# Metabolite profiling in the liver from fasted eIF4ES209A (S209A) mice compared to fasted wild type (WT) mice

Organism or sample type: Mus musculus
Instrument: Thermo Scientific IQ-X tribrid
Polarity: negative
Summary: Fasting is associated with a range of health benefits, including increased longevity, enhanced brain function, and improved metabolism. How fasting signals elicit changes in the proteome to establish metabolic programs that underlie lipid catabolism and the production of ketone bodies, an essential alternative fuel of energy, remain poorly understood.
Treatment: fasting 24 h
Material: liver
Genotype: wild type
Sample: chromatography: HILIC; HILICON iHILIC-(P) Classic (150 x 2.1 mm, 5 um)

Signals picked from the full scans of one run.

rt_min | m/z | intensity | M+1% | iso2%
8.29 | 382.095 | 1.9e4 | - | -
8.29 | 513.123 | 1.7e4 | - | -
8.29 | 455.154 | 1.4e4 | - | -
8.31 | 270.932 | 1.7e5 | 12 | -
8.31 | 203.067 | 1.6e5 | 7 | -
8.31 | 185.057 | 1.2e5 | 6 | -
8.31 | 640.143 | 6.6e4 | 19 | -
8.31 | 254.034 | 3.9e4 | - | -
8.31 | 560.080 | 3.3e4 | - | -
8.31 | 166.015 | 2.9e4 | - | -
8.31 | 122.025 | 2.8e4 | - | -
8.31 | 154.975 | 1.8e4 | - | -
8.31 | 503.140 | 1.8e4 | - | -
8.31 | 363.034 | 1.6e4 | - | -
8.34 | 331.126 | 7.6e4 | 12 | -
8.34 | 173.540 | 6.3e4 | - | -
8.34 | 365.049 | 5.1e4 | 12 | -
8.34 | 303.049 | 3.4e4 | - | -
8.34 | 253.050 | 2.7e4 | - | -
8.34 | 174.052 | 2.6e4 | - | -
8.34 | 204.051 | 2.4e4 | - | -
8.34 | 624.085 | 1.9e4 | - | -
8.34 | 165.059 | 1.8e4 | - | -
8.34 | 194.059 | 1.7e4 | - | -
8.34 | 475.062 | 1.4e4 | - | -
8.36 | 211.001 | 2.4e5 | - | -
8.36 | 792.165 | 6.2e4 | 30 | -
8.36 | 459.031 | 5.2e4 | - | -
8.36 | 362.032 | 3.0e4 | - | -
8.36 | 670.092 | 2.6e4 | - | -
8.36 | 274.105 | 1.8e4 | - | -
8.39 | 630.113 | 4.5e4 | 21 | -
8.39 | 280.023 | 4.4e4 | - | -
8.39 | 138.980 | 3.9e4 | - | -
8.39 | 80.757 | 3.4e4 | - | -
8.39 | 161.011 | 3.1e4 | - | -
8.39 | 334.126 | 2.9e4 | - | -
8.39 | 80.758 | 2.9e4 | - | -
8.39 | 971.100 | 2.4e4 | - | -
8.39 | 71.896 | 2.3e4 | - | -
8.39 | 192.991 | 2.2e4 | - | -
8.39 | 571.085 | 2.0e4 | - | -
8.39 | 147.037 | 1.7e4 | - | -
8.39 | 71.897 | 1.6e4 | - | -
8.39 | 480.184 | 1.4e4 | - | -
8.39 | 738.272 | 1.4e4 | - | -
8.41 | 103.004 | 1.7e5 | - | -
8.41 | 811.136 | 1.5e5 | 28 | -
8.41 | 558.065 | 1.2e5 | 18 | -
8.41 | 247.049 | 9.4e4 | 9 | -
8.41 | 258.039 | 8.9e4 | - | -
8.41 | 422.954 | 7.6e4 | 22 | -
8.41 | 319.044 | 7.3e4 | - | -
8.41 | 448.113 | 7.1e4 | 18 | -
8.41 | 230.022 | 6.8e4 | - | -
8.41 | 517.071 | 3.4e4 | - | -
8.41 | 345.011 | 3.2e4 | - | -
8.41 | 717.119 | 3.2e4 | - | -
8.41 | 659.114 | 3.1e4 | 23 | -
8.41 | 605.127 | 2.3e4 | - | -
8.41 | 531.051 | 2.3e4 | - | -
8.41 | 471.066 | 1.8e4 | - | -
8.41 | 236.078 | 1.4e4 | - | -
8.44 | 133.014 | 2.1e5 | - | -
8.44 | 136.007 | 1.2e5 | - | -
8.44 | 530.106 | 5.6e4 | 16 | -
8.44 | 91.030 | 3.5e4 | - | -
8.44 | 416.027 | 3.5e4 | - | -
8.44 | 171.041 | 3.3e4 | - | -
8.44 | 547.121 | 1.6e4 | - | -
8.44 | 564.054 | 1.3e4 | - | -
8.46 | 163.018 | 2.2e5 | 5 | -
8.46 | 85.029 | 2.0e5 | 4 | -
8.46 | 337.056 | 6.5e4 | - | -
8.46 | 141.019 | 4.2e4 | - | -
8.46 | 332.039 | 4.0e4 | - | -
8.46 | 168.991 | 1.7e4 | - | -
8.46 | 328.937 | 1.3e4 | - | -
8.49 | 314.019 | 2.3e5 | 10 | 4
8.49 | 240.018 | 1.9e5 | 6 | 5
8.49 | 177.040 | 1.3e5 | - | -
8.49 | 930.110 | 7.6e4 | 30 | -
8.49 | 190.018 | 5.7e4 | - | -
8.49 | 239.034 | 4.3e4 | - | -
8.49 | 227.033 | 3.0e4 | - | -
8.49 | 426.162 | 2.6e4 | - | -
8.49 | 534.044 | 1.9e4 | - | -
8.49 | 222.008 | 1.5e4 | - | -
8.51 | 300.049 | 2.3e5 | 10 | -
8.51 | 111.020 | 1.1e5 | - | -
8.51 | 260.089 | 7.6e4 | 8 | -
8.51 | 628.056 | 5.4e4 | 28 | -
8.51 | 151.522 | 3.5e4 | - | -
8.51 | 151.518 | 3.5e4 | - | -
8.51 | 280.104 | 3.3e4 | - | -
8.51 | 198.054 | 3.3e4 | - | -
8.51 | 494.047 | 2.4e4 | - | -
8.51 | 282.038 | 2.2e4 | - | -
8.51 | 79.957 | 1.8e4 | - | -
8.51 | 294.083 | 1.8e4 | - | -
8.51 | 705.999 | 1.7e4 | - | -
8.51 | 402.995 | 1.5e4 | - | -
8.51 | 126.003 | 1.5e4 | - | -
8.51 | 201.017 | 1.5e4 | - | -
8.54 | 136.991 | 1.5e5 | - | -
8.54 | 202.072 | 1.3e5 | 8 | -
8.54 | 166.054 | 1.1e5 | 6 | 5
8.54 | 80.965 | 9.5e4 | - | -
8.54 | 145.014 | 9.0e4 | 6 | -
8.54 | 606.119 | 6.3e4 | - | -
8.54 | 91.030 | 5.2e4 | - | -
8.54 | 100.986 | 2.9e4 | - | -
8.54 | 91.040 | 2.8e4 | - | -
8.54 | 627.122 | 2.8e4 | - | -
8.54 | 116.929 | 2.7e4 | - | -
8.54 | 98.967 | 2.6e4 | - | -
8.54 | 322.114 | 2.4e4 | - | -
8.54 | 105.936 | 2.3e4 | - | -
8.54 | 194.997 | 2.1e4 | - | -
8.54 | 313.058 | 1.6e4 | - | -
8.54 | 121.043 | 1.6e4 | - | -
8.54 | 92.022 | 1.6e4 | - | -
8.54 | 130.931 | 1.4e4 | - | -
8.54 | 644.029 | 1.4e4 | - | -
8.54 | 88.042 | 1.4e4 | - | -
8.54 | 121.045 | 1.3e4 | - | -
8.56 | 210.028 | 2.2e5 | - | -
8.56 | 190.036 | 1.9e5 | 8 | -
8.56 | 351.098 | 1.6e5 | 10 | -
8.56 | 154.015 | 1.4e5 | - | -
8.56 | 183.006 | 1.3e5 | - | -
8.56 | 93.001 | 8.6e4 | - | -
8.56 | 192.018 | 3.8e4 | - | -
8.56 | 110.025 | 2.8e4 | - | -
8.56 | 382.118 | 2.6e4 | - | -
8.56 | 663.048 | 1.4e4 | - | -
8.56 | 233.078 | 1.3e4 | - | -
8.59 | 273.038 | 7.3e4 | - | -
8.59 | 397.995 | 5.2e4 | - | -
8.59 | 223.046 | 4.3e4 | - | -
8.59 | 362.050 | 3.3e4 | - | -
8.59 | 278.088 | 2.9e4 | - | -
8.59 | 257.114 | 2.6e4 | - | -
8.59 | 392.113 | 2.2e4 | - | -
8.59 | 148.044 | 1.3e4 | - | -
8.61 | 148.531 | 9.0e4 | - | -
8.61 | 405.074 | 7.7e4 | - | -
8.61 | 105.019 | 7.7e4 | - | -
8.61 | 207.015 | 6.4e4 | - | -
8.61 | 470.084 | 5.0e4 | - | -
8.61 | 406.076 | 4.5e4 | - | -
8.61 | 267.028 | 2.8e4 | - | -
8.61 | 160.025 | 2.4e4 | - | -
8.61 | 154.051 | 2.3e4 | - | -
8.61 | 290.100 | 1.7e4 | - | -
8.61 | 242.048 | 1.6e4 | - | -
8.61 | 243.028 | 1.6e4 | - | -
8.61 | 136.033 | 1.5e4 | - | -
8.61 | 236.035 | 1.4e4 | - | -
8.61 | 239.140 | 1.4e4 | - | -
8.64 | 196.895 | 1.7e5 | - | -
8.64 | 115.040 | 1.3e5 | 7 | -
8.64 | 216.051 | 9.8e4 | 9 | -
8.64 | 159.030 | 6.7e4 | 9 | -
8.64 | 613.140 | 5.9e4 | 26 | -
8.64 | 96.960 | 5.4e4 | - | -
8.64 | 182.997 | 4.8e4 | - | -
8.64 | 202.033 | 3.8e4 | - | -
8.64 | 221.067 | 2.9e4 | - | -
8.64 | 197.895 | 1.9e4 | - | -
8.64 | 167.002 | 1.9e4 | - | -
8.64 | 262.003 | 1.8e4 | - | -
8.64 | 485.102 | 1.6e4 | - | -
8.64 | 195.992 | 1.5e4 | - | -
8.67 | 332.039 | 1.6e5 | - | -
8.67 | 268.983 | 1.3e5 | - | -
8.67 | 421.006 | 5.3e4 | - | -
8.67 | 326.989 | 3.9e4 | - | -
8.67 | 222.062 | 3.5e4 | - | -
8.67 | 157.014 | 2.9e4 | - | -
8.67 | 116.527 | 1.8e4 | - | -
8.67 | 239.077 | 1.5e4 | - | -
8.69 | 173.016 | 1.7e5 | 15 | -
8.69 | 355.088 | 1.3e5 | 13 | -
8.69 | 695.087 | 7.4e4 | 27 | -
8.69 | 277.033 | 6.4e4 | - | -
8.69 | 329.732 | 4.7e4 | - | -
8.69 | 453.065 | 4.4e4 | - | -
8.69 | 544.090 | 2.7e4 | - | -
8.69 | 308.058 | 2.6e4 | - | -
8.69 | 174.947 | 2.0e4 | - | -
8.69 | 267.074 | 1.9e4 | - | -
8.69 | 345.026 | 1.4e4 | - | -
8.69 | 197.022 | 1.3e4 | - | -
8.72 | 774.069 | 1.3e5 | 25 | 8
8.72 | 444.033 | 6.0e4 | - | -
8.72 | 219.978 | 5.6e4 | - | -
8.72 | 542.994 | 5.3e4 | - | -
8.72 | 531.920 | 3.2e4 | - | -
8.72 | 433.943 | 3.0e4 | - | -
